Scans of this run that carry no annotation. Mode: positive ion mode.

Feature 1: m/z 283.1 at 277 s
{"productMz": [62.6, 76.6, 81.5, 107.1, 113.1, 119.7, 130.1, 135.1, 145.0, 146.0, 165.0, 168.1, 196.1, 237.1, 240.2, 244.9, 245.1, 252.7, 263.1, 265.0, 265.1, 265.1, 265.2, 266.1, 266.1, 281.2, 283.1, 283.2],
 "RelativeIntensity": [51, 47, 46, 41, 47, 60, 39, 38, 45, 41, 39, 41, 48, 50, 39, 38, 107, 53, 92, 38, 393, 38, 45, 113, 39, 40, 999, 43]}

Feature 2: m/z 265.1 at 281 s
{"productMz": [75.5, 95.1, 165.0, 184.0, 203.9, 209.5, 217.1, 218.9, 227.8, 236.5, 237.1, 238.0, 238.1, 245.0, 250.2, 263.0, 263.1, 263.1, 264.9, 265.1, 265.1],
 "RelativeIntensity": [114, 73, 81, 81, 85, 79, 85, 85, 87, 108, 70, 70, 81, 130, 72, 77, 73, 160, 110, 999, 48]}

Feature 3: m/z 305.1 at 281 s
{"productMz": [90.8, 145.6, 163.7, 172.0, 199.0, 207.1, 235.9, 261.1, 270.6, 305.1, 305.2, 305.2],
 "RelativeIntensity": [67, 61, 63, 52, 50, 65, 63, 112, 73, 999, 114, 65]}

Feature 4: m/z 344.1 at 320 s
{"productMz": [133.0, 150.0, 190.9, 203.0, 209.1, 220.1, 252.1, 253.1, 264.1, 265.1, 266.1, 278.1, 280.1, 294.1, 295.1, 296.0, 302.1, 303.5, 309.1, 310.1, 312.1, 313.1, 316.1, 325.9, 326.1, 327.1, 328.1, 344.1],
 "RelativeIntensity": [122, 135, 126, 113, 128, 126, 111, 169, 161, 274, 243, 172, 159, 145, 211, 211, 213, 111, 274, 239, 999, 137, 122, 139, 999, 308, 124, 195]}

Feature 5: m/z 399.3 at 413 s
{"productMz": [95.1, 135.1, 147.1, 149.1, 151.1, 159.1, 163.1, 167.1, 175.1, 177.1, 177.2, 187.1, 189.2, 195.1, 205.1, 209.2, 213.2, 217.2, 223.2, 245.2, 249.2, 263.2, 299.3, 323.3, 341.3, 359.3, 360.3, 399.3],
 "RelativeIntensity": [64, 89, 169, 186, 70, 104, 108, 122, 92, 105, 79, 84, 94, 142, 81, 78, 75, 87, 79, 124, 126, 150, 66, 415, 130, 372, 195, 999]}

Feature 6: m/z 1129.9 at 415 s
{"productMz": [135.1, 149.1, 153.1, 163.1, 169.1, 177.2, 191.2, 195.1, 209.2, 219.2, 245.2, 277.2, 324.3, 341.3, 342.3, 359.3, 359.4, 360.3, 361.3, 372.2, 376.3, 699.6, 735.6, 736.6, 737.6, 753.6, 754.6, 755.6],
 "RelativeIntensity": [62, 75, 41, 68, 67, 41, 56, 50, 75, 44, 49, 59, 48, 187, 110, 999, 51, 416, 77, 57, 43, 45, 175, 82, 56, 477, 271, 142]}

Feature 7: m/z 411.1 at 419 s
{"productMz": [141.0, 155.7, 204.1, 275.0, 301.1, 302.2, 302.9, 329.9, 353.0, 358.2, 359.8, 361.4, 371.2, 372.2, 373.3, 382.5, 391.0, 409.2, 409.3, 411.1, 411.1],
 "RelativeIntensity": [47, 40, 45, 48, 48, 47, 62, 51, 42, 52, 42, 80, 72, 73, 55, 45, 63, 42, 48, 999, 50]}

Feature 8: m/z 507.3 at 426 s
{"productMz": [155.9, 203.0, 227.0, 299.0, 301.1, 352.1, 371.2, 377.9, 419.2, 421.2, 425.0, 439.1, 441.6, 456.0, 458.1, 467.1, 467.8, 476.7, 492.2, 507.3],
 "RelativeIntensity": [121, 79, 99, 79, 91, 71, 174, 71, 71, 111, 93, 71, 79, 75, 89, 52, 91, 77, 81, 999]}

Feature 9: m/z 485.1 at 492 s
{"productMz": [216.9, 230.9, 264.9, 288.9, 306.6, 318.8, 408.5, 425.2, 437.2, 443.3, 445.1, 483.3, 485.0, 485.1, 485.3],
 "RelativeIntensity": [38, 32, 36, 36, 30, 30, 48, 40, 32, 32, 39, 37, 34, 999, 30]}

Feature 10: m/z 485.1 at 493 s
{"productMz": [155.1, 159.0, 206.1, 216.9, 227.0, 243.9, 260.9, 330.9, 333.1, 353.2, 384.8, 388.1, 400.8, 415.2, 425.3, 458.3, 471.3, 482.3, 483.3, 485.1, 485.2, 485.3],
 "RelativeIntensity": [24, 21, 28, 26, 23, 22, 23, 35, 24, 23, 28, 22, 30, 30, 27, 23, 33, 28, 26, 999, 24, 27]}

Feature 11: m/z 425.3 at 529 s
{"productMz": [124.6, 220.9, 227.0, 288.9, 385.2, 423.2, 423.3, 423.8, 425.3, 425.4],
 "RelativeIntensity": [62, 91, 77, 57, 74, 83, 76, 67, 999, 67]}

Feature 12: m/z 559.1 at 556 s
{"productMz": [159.0, 199.4, 227.0, 249.2, 264.9, 281.1, 301.2, 302.0, 347.0, 373.1, 374.2, 424.9, 427.2, 458.1, 458.6, 470.7, 488.2, 508.0, 510.8, 525.3, 526.8, 555.4, 559.1, 559.3, 559.3, 559.4, 559.5],
 "RelativeIntensity": [17, 18, 16, 16, 17, 16, 77, 22, 16, 17, 22, 29, 23, 19, 16, 21, 18, 19, 26, 21, 16, 19, 999, 15, 19, 49, 15]}

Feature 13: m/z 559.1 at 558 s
{"productMz": [166.0, 227.0, 243.9, 263.1, 352.8, 357.0, 373.1, 390.8, 393.2, 408.8, 420.9, 424.9, 477.4, 492.1, 503.3, 506.2, 525.9, 551.4, 556.4, 559.1, 559.4, 559.4, 559.5],
 "RelativeIntensity": [58, 55, 64, 58, 83, 72, 62, 54, 59, 68, 99, 88, 50, 41, 58, 59, 98, 81, 55, 999, 91, 61, 51]}

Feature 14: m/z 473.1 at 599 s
{"productMz": [89.9, 116.1, 118.0, 128.1, 171.0, 172.1, 173.1, 174.1, 184.9, 201.0, 218.0, 277.8, 286.0, 296.0, 337.1, 374.4, 395.2, 408.1, 457.4, 471.1, 471.3, 473.1, 473.3],
 "RelativeIntensity": [64, 303, 95, 74, 61, 353, 62, 73, 73, 83, 64, 71, 52, 80, 69, 61, 121, 81, 64, 999, 227, 729, 48]}

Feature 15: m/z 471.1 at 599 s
{"productMz": [60.2, 116.1, 128.1, 134.1, 135.1, 139.1, 172.1, 173.1, 175.1, 201.0, 201.7, 218.0, 226.9, 236.1, 269.0, 286.0, 294.0, 302.1, 316.6, 332.8, 344.6, 384.1, 403.2, 431.0, 460.1, 468.3, 471.1, 471.3],
 "RelativeIntensity": [25, 103, 58, 28, 34, 32, 165, 25, 29, 42, 25, 30, 26, 27, 25, 41, 25, 33, 26, 26, 28, 24, 38, 27, 26, 32, 999, 79]}

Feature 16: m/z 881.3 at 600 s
{"productMz": [93.9, 159.0, 172.1, 174.1, 227.0, 238.9, 242.9, 265.5, 270.0, 271.0, 286.0, 288.0, 362.9, 425.9, 430.9, 437.2, 440.8, 442.9, 471.1, 472.1, 473.1, 474.1, 475.0, 475.1, 476.1, 540.9, 651.9, 838.2],
 "RelativeIntensity": [65, 95, 337, 57, 73, 70, 81, 71, 64, 78, 53, 56, 96, 59, 95, 79, 64, 57, 999, 322, 744, 269, 71, 205, 59, 70, 44, 62]}

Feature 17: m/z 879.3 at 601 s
{"productMz": [61.9, 116.1, 129.2, 172.1, 173.1, 174.1, 210.1, 227.0, 268.0, 286.0, 332.1, 362.9, 378.9, 379.9, 388.9, 430.9, 471.1, 471.2, 472.1, 473.1, 474.1, 475.1, 498.9, 608.9, 674.9, 677.5, 744.8, 809.6],
 "RelativeIntensity": [72, 89, 72, 209, 159, 81, 87, 70, 79, 101, 72, 139, 73, 75, 81, 67, 999, 107, 510, 721, 143, 127, 147, 91, 70, 95, 67, 95]}

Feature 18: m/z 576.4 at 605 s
{"productMz": [91.0, 201.0, 227.0, 256.0, 276.2, 298.2, 341.0, 357.2, 362.9, 382.9, 430.9, 439.2, 444.8, 447.9, 565.4, 573.4, 573.9, 574.4, 576.3, 576.4, 576.5],
 "RelativeIntensity": [52, 45, 130, 61, 65, 63, 49, 59, 49, 50, 52, 75, 53, 35, 59, 50, 61, 98, 35, 999, 63]}

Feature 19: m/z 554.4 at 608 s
{"productMz": [200.9, 221.9, 227.0, 232.1, 254.9, 294.9, 346.9, 354.9, 358.3, 362.9, 420.9, 423.3, 445.3, 472.9, 511.2, 518.2, 543.4, 543.9, 544.4, 551.6, 551.9, 552.4, 552.6, 554.2, 554.4, 554.5],
 "RelativeIntensity": [41, 38, 53, 46, 37, 56, 38, 38, 41, 41, 78, 43, 45, 42, 37, 37, 46, 88, 52, 30, 32, 38, 37, 44, 999, 51]}

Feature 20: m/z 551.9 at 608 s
{"productMz": [108.0, 226.9, 270.3, 292.7, 347.0, 362.9, 416.9, 417.2, 418.2, 468.3, 472.9, 474.9, 508.3, 518.4, 537.6, 542.9, 543.4, 544.4, 545.4, 548.0, 551.9, 551.9],
 "RelativeIntensity": [714, 785, 749, 803, 714, 624, 749, 642, 803, 714, 642, 820, 749, 945, 856, 767, 714, 678, 999, 428, 749, 714]}

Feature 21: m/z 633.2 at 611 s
{"productMz": [102.9, 159.0, 175.1, 221.9, 227.0, 227.9, 245.0, 294.9, 357.1, 362.9, 371.1, 372.1, 401.9, 430.9, 431.0, 431.1, 431.9, 483.2, 488.9, 498.9, 532.3, 567.9, 629.3, 631.1, 631.4, 633.2, 633.3, 633.4],
 "RelativeIntensity": [35, 135, 31, 31, 247, 34, 36, 56, 32, 272, 34, 38, 41, 159, 57, 36, 45, 33, 43, 35, 34, 37, 33, 42, 36, 999, 37, 66]}

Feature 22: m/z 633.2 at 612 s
{"productMz": [90.0, 159.0, 227.0, 235.1, 283.1, 294.9, 362.9, 364.9, 371.1, 430.8, 430.9, 453.0, 479.1, 498.9, 499.9, 523.3, 532.4, 539.8, 566.9, 627.2, 629.4, 630.4, 631.5, 631.5, 633.2, 633.4],
 "RelativeIntensity": [67, 53, 523, 57, 45, 52, 552, 58, 76, 67, 439, 46, 46, 40, 62, 53, 74, 48, 54, 49, 93, 36, 139, 37, 999, 53]}

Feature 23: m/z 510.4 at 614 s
{"productMz": [227.0, 306.9, 396.2, 400.2, 426.8, 467.2, 473.1, 474.8, 499.9, 507.3, 508.4, 508.6, 510.2, 510.3, 510.6],
 "RelativeIntensity": [55, 76, 96, 96, 70, 100, 67, 80, 65, 70, 98, 117, 67, 999, 78]}

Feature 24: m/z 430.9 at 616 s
{"productMz": [92.8, 146.5, 159.0, 176.8, 179.0, 221.5, 227.0, 228.0, 229.0, 267.1, 279.2, 320.3, 334.3, 362.9, 389.2, 391.3, 428.3, 429.3, 430.8, 431.2, 431.3],
 "RelativeIntensity": [54, 74, 249, 52, 62, 59, 999, 88, 89, 51, 75, 52, 52, 140, 51, 50, 55, 58, 50, 47, 81]}

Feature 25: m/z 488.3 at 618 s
{"productMz": [105.0, 150.1, 159.0, 188.1, 188.6, 216.9, 226.9, 232.6, 254.1, 312.9, 341.3, 351.7, 354.9, 417.0, 417.8, 452.3, 472.9, 482.3, 485.3, 485.3, 486.3, 488.2, 488.3, 488.6],
 "RelativeIntensity": [62, 45, 44, 56, 76, 87, 130, 49, 56, 50, 62, 49, 47, 50, 47, 55, 46, 44, 46, 51, 64, 37, 999, 50]}

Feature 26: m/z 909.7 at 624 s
{"productMz": [91.0, 159.0, 167.0, 197.0, 227.0, 242.9, 256.0, 266.0, 294.9, 311.9, 344.9, 354.9, 362.9, 430.9, 447.9, 481.2, 498.9, 566.9, 573.9, 579.9, 634.9, 702.9, 750.7, 754.7, 770.9, 787.9, 798.8, 881.8],
 "RelativeIntensity": [76, 143, 78, 115, 999, 111, 108, 91, 91, 111, 87, 80, 611, 87, 82, 85, 119, 82, 104, 91, 169, 199, 80, 87, 195, 100, 87, 78]}

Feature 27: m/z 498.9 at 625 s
{"productMz": [159.0, 187.7, 210.3, 219.9, 225.2, 227.0, 228.0, 264.9, 277.1, 294.9, 360.1, 362.9, 363.9, 419.2, 430.9, 431.9, 481.4, 496.3, 496.3, 496.8, 497.4, 498.8],
 "RelativeIntensity": [139, 53, 74, 49, 47, 999, 94, 45, 61, 48, 53, 169, 51, 52, 43, 47, 56, 53, 52, 60, 64, 64]}

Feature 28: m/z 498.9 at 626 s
{"productMz": [91.0, 92.0, 159.0, 180.6, 227.0, 227.0, 227.5, 228.0, 228.0, 228.0, 229.0, 283.3, 320.9, 338.3, 361.3, 362.9, 363.8, 363.9, 430.9, 455.1, 457.1, 467.8, 496.3, 496.6, 497.3],
 "RelativeIntensity": [66, 60, 206, 89, 999, 69, 54, 158, 68, 86, 101, 68, 81, 63, 74, 165, 63, 55, 49, 55, 54, 75, 66, 71, 57]}

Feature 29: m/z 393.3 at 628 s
{"productMz": [149.0, 393.2, 393.3],
 "RelativeIntensity": [51, 50, 999]}

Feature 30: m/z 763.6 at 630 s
{"productMz": [98.8, 159.0, 201.0, 216.9, 218.9, 227.0, 228.0, 285.1, 362.9, 372.9, 375.7, 393.3, 394.3, 410.9, 447.9, 566.9, 626.9, 692.9, 761.5, 763.5, 764.0],
 "RelativeIntensity": [75, 68, 60, 57, 69, 161, 65, 52, 118, 60, 52, 999, 172, 59, 59, 53, 72, 62, 85, 52, 52]}

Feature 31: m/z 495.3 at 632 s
{"productMz": [159.0, 227.0, 294.9, 345.2, 362.9, 381.3, 422.9, 492.7, 493.3, 493.4, 495.2, 495.3, 495.4, 495.6],
 "RelativeIntensity": [159, 571, 84, 67, 52, 75, 71, 84, 71, 52, 79, 999, 71, 113]}

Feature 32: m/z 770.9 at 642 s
{"productMz": [92.9, 159.0, 160.0, 226.0, 226.9, 294.9, 304.9, 362.9, 364.0, 416.9, 420.9, 430.9, 431.9, 498.9, 499.9, 500.9, 566.9, 567.9, 568.9, 634.9, 635.9, 636.9, 697.1, 702.9, 703.9, 733.8, 770.8],
 "RelativeIntensity": [81, 214, 101, 90, 999, 85, 81, 208, 103, 81, 92, 389, 52, 426, 59, 63, 319, 81, 70, 332, 77, 70, 87, 142, 77, 81, 77]}

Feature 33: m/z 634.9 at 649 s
{"productMz": [49.8, 77.6, 132.8, 159.0, 175.0, 188.2, 227.0, 228.0, 229.0, 258.1, 283.3, 289.2, 294.9, 320.9, 361.0, 362.9, 363.9, 430.9, 431.9, 459.9, 474.3, 498.9, 566.9, 566.9, 591.0, 594.2, 631.4, 632.9],
 "RelativeIntensity": [75, 102, 81, 569, 83, 77, 999, 204, 81, 91, 79, 91, 218, 79, 85, 974, 210, 920, 127, 93, 83, 278, 189, 87, 77, 110, 139, 77]}

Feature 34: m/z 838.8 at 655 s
{"productMz": [159.0, 205.6, 226.9, 227.0, 228.0, 243.9, 253.1, 294.9, 298.9, 303.0, 362.9, 430.9, 431.9, 446.9, 498.9, 566.9, 567.9, 568.9, 574.9, 634.9, 702.9, 703.9, 770.9, 823.8, 836.8, 838.6, 838.9],
 "RelativeIntensity": [297, 81, 96, 999, 179, 71, 75, 143, 71, 66, 263, 455, 96, 75, 245, 316, 62, 71, 73, 169, 265, 55, 162, 81, 83, 51, 100]}

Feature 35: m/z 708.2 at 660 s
{"productMz": [91.0, 158.9, 159.0, 219.1, 226.9, 242.9, 262.9, 268.0, 336.9, 362.9, 377.9, 420.9, 430.9, 433.9, 446.9, 447.1, 466.2, 490.1, 494.6, 498.9, 529.0, 541.0, 630.0, 643.1, 644.5, 705.5, 707.8, 708.2],
 "RelativeIntensity": [88, 82, 183, 82, 151, 78, 76, 107, 101, 88, 84, 96, 126, 96, 94, 84, 84, 103, 82, 86, 78, 80, 78, 92, 82, 164, 80, 999]}

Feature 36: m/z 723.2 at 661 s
{"productMz": [130.0, 225.0, 226.9, 245.9, 305.0, 310.9, 324.8, 362.9, 379.9, 410.9, 430.9, 439.2, 442.8, 447.9, 498.9, 541.4, 585.9, 685.4, 686.4, 704.9, 712.7, 719.8, 720.5, 721.5, 721.5, 721.6, 723.1],
 "RelativeIntensity": [85, 89, 135, 100, 116, 83, 76, 83, 207, 83, 100, 83, 92, 277, 59, 81, 92, 65, 72, 89, 109, 96, 57, 164, 59, 52, 999]}

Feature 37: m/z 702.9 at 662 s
{"productMz": [81.7, 126.5, 159.0, 226.9, 227.5, 228.0, 229.0, 263.1, 294.9, 317.0, 326.6, 341.0, 345.8, 362.9, 363.9, 430.7, 430.9, 431.9, 432.9, 498.9, 499.9, 566.9, 567.9, 634.9, 641.2, 694.9, 695.9, 702.9],
 "RelativeIntensity": [62, 56, 475, 999, 61, 82, 90, 56, 82, 65, 82, 57, 55, 314, 138, 67, 998, 140, 75, 517, 66, 377, 87, 60, 58, 57, 56, 80]}

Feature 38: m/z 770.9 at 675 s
{"productMz": [61.5, 84.5, 122.6, 130.0, 134.0, 159.0, 227.0, 227.3, 228.0, 243.9, 294.9, 300.0, 352.9, 362.9, 363.9, 430.9, 431.9, 437.2, 498.9, 504.3, 566.9, 602.1, 632.8, 634.9, 686.4, 702.9, 707.1, 767.3],
 "RelativeIntensity": [80, 92, 58, 58, 62, 358, 999, 58, 121, 55, 55, 65, 81, 368, 57, 509, 92, 61, 466, 72, 327, 55, 55, 199, 58, 251, 60, 57]}

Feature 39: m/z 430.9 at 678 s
{"productMz": [84.0, 159.0, 227.0, 362.9, 428.3],
 "RelativeIntensity": [44, 178, 999, 76, 111]}

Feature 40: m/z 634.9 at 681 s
{"productMz": [133.6, 135.0, 146.1, 158.6, 159.0, 165.0, 199.5, 227.0, 228.0, 243.9, 294.9, 301.6, 354.9, 362.9, 363.0, 363.9, 364.9, 430.9, 431.9, 498.9, 499.9, 566.9, 583.9, 599.4, 600.0, 632.4, 634.9],
 "RelativeIntensity": [42, 48, 50, 43, 333, 44, 48, 866, 94, 45, 160, 41, 45, 780, 69, 111, 40, 999, 82, 181, 79, 100, 72, 57, 41, 100, 71]}

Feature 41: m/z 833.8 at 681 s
{"productMz": [159.0, 161.0, 218.9, 227.0, 271.0, 284.8, 292.9, 294.9, 336.9, 362.9, 367.0, 430.9, 497.0, 498.9, 566.9, 567.9, 634.9, 653.9, 686.6, 702.9, 703.9, 770.8, 772.9],
 "RelativeIntensity": [182, 66, 79, 999, 127, 66, 84, 54, 66, 127, 71, 229, 73, 156, 264, 96, 154, 71, 75, 232, 69, 94, 75]}

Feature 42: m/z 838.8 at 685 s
{"productMz": [159.0, 174.9, 177.1, 201.0, 227.0, 228.0, 242.9, 284.9, 299.1, 362.9, 363.9, 426.2, 430.9, 431.9, 498.9, 566.9, 567.9, 596.5, 634.9, 702.9, 703.9, 770.8, 801.6, 838.5, 838.8],
 "RelativeIntensity": [226, 44, 41, 51, 999, 42, 45, 42, 44, 106, 66, 42, 156, 55, 114, 227, 95, 41, 73, 246, 50, 74, 43, 43, 48]}

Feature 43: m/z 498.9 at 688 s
{"productMz": [159.0, 227.0, 228.0, 229.0, 294.9, 362.9, 363.9],
 "RelativeIntensity": [145, 999, 58, 58, 51, 215, 45]}

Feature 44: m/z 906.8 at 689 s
{"productMz": [54.8, 93.4, 105.3, 110.1, 159.0, 174.9, 227.0, 227.1, 228.0, 249.2, 263.1, 294.9, 336.9, 362.9, 379.9, 386.9, 430.9, 498.9, 501.0, 566.9, 634.9, 702.9, 770.9, 771.9, 772.9, 826.8, 838.8, 881.3],
 "RelativeIntensity": [104, 73, 75, 60, 72, 73, 999, 70, 111, 62, 67, 73, 78, 231, 64, 62, 122, 112, 99, 192, 342, 269, 166, 114, 67, 62, 90, 72]}

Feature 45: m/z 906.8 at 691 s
{"productMz": [159.0, 226.9, 228.0, 266.0, 294.9, 362.9, 363.9, 369.9, 418.8, 430.9, 431.9, 432.0, 447.9, 498.9, 566.9, 634.9, 635.0, 702.9, 703.9, 704.9, 770.8, 772.8, 797.3, 838.8, 839.8, 840.7, 906.6, 906.8],
 "RelativeIntensity": [139, 999, 113, 80, 85, 465, 105, 78, 70, 310, 88, 115, 70, 221, 134, 377, 113, 285, 112, 72, 208, 74, 70, 69, 120, 83, 83, 112]}

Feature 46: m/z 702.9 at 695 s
{"productMz": [106.9, 151.0, 159.0, 177.0, 215.1, 216.9, 227.0, 228.0, 235.1, 237.6, 294.9, 349.6, 362.5, 362.9, 365.9, 430.9, 431.9, 432.9, 438.3, 447.9, 498.9, 566.9, 567.9, 634.9, 635.9, 636.9, 692.8, 702.9],
 "RelativeIntensity": [59, 48, 338, 54, 47, 60, 974, 94, 51, 55, 153, 51, 46, 331, 47, 999, 107, 46, 56, 54, 370, 226, 109, 137, 46, 75, 57, 57]}

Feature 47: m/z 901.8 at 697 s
{"productMz": [159.0, 218.9, 227.0, 228.0, 245.0, 286.9, 294.9, 362.9, 366.9, 422.9, 430.9, 452.9, 498.9, 559.3, 563.8, 566.9, 626.8, 634.9, 676.6, 702.9, 763.9, 764.1, 770.9, 828.8, 838.8, 897.5],
 "RelativeIntensity": [229, 51, 999, 74, 69, 71, 160, 116, 78, 141, 181, 69, 338, 76, 69, 124, 61, 168, 76, 149, 71, 69, 215, 69, 78, 67]}

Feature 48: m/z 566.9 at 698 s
{"productMz": [91.0, 159.0, 227.0, 246.1, 294.9, 362.9, 363.9, 430.9, 431.9, 498.9, 563.3],
 "RelativeIntensity": [57, 185, 999, 41, 205, 709, 103, 448, 53, 56, 41]}

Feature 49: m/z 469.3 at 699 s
{"productMz": [116.0, 172.1, 200.9, 227.0, 268.2, 279.2, 318.9, 330.2, 374.9, 416.1, 437.3, 466.3, 466.5, 466.8, 467.3, 467.4, 467.5, 467.8, 469.3, 469.5],
 "RelativeIntensity": [84, 86, 92, 103, 127, 92, 88, 82, 95, 82, 84, 138, 195, 80, 86, 95, 363, 75, 999, 56]}

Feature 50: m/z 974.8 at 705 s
{"productMz": [66.5, 91.0, 92.0, 147.7, 159.0, 227.0, 258.9, 266.9, 271.0, 294.9, 362.9, 364.9, 422.9, 430.9, 566.9, 611.9, 634.9, 635.0, 696.8, 702.9, 703.9, 770.9, 838.8, 849.1, 907.8, 910.3, 940.8, 970.7],
 "RelativeIntensity": [98, 71, 75, 73, 190, 999, 108, 88, 79, 140, 519, 158, 121, 304, 288, 69, 167, 73, 69, 409, 136, 177, 246, 73, 85, 71, 79, 86]}

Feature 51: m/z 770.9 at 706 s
{"productMz": [91.0, 159.0, 160.0, 204.1, 215.1, 227.0, 227.6, 228.0, 294.7, 294.9, 362.9, 363.9, 392.0, 423.1, 430.9, 431.9, 459.3, 498.9, 499.9, 504.9, 519.3, 566.9, 567.9, 624.8, 634.9, 635.9, 636.9, 702.9],
 "RelativeIntensity": [74, 348, 65, 61, 71, 999, 80, 77, 95, 256, 631, 65, 84, 75, 619, 129, 71, 654, 118, 71, 62, 891, 71, 71, 438, 92, 78, 188]}

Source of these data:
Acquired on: maXis
Preparation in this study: Compounds in DMSO at 10 mM, pooled from plate wells, analysed by LC-MS/MS on a maXis qTOF.
Run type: standard
Material: pooled drug library compounds in DMSO
Extract: DMSO
Project: FDA(Selleckchemicals) NIHcollectionIandII
MassIVE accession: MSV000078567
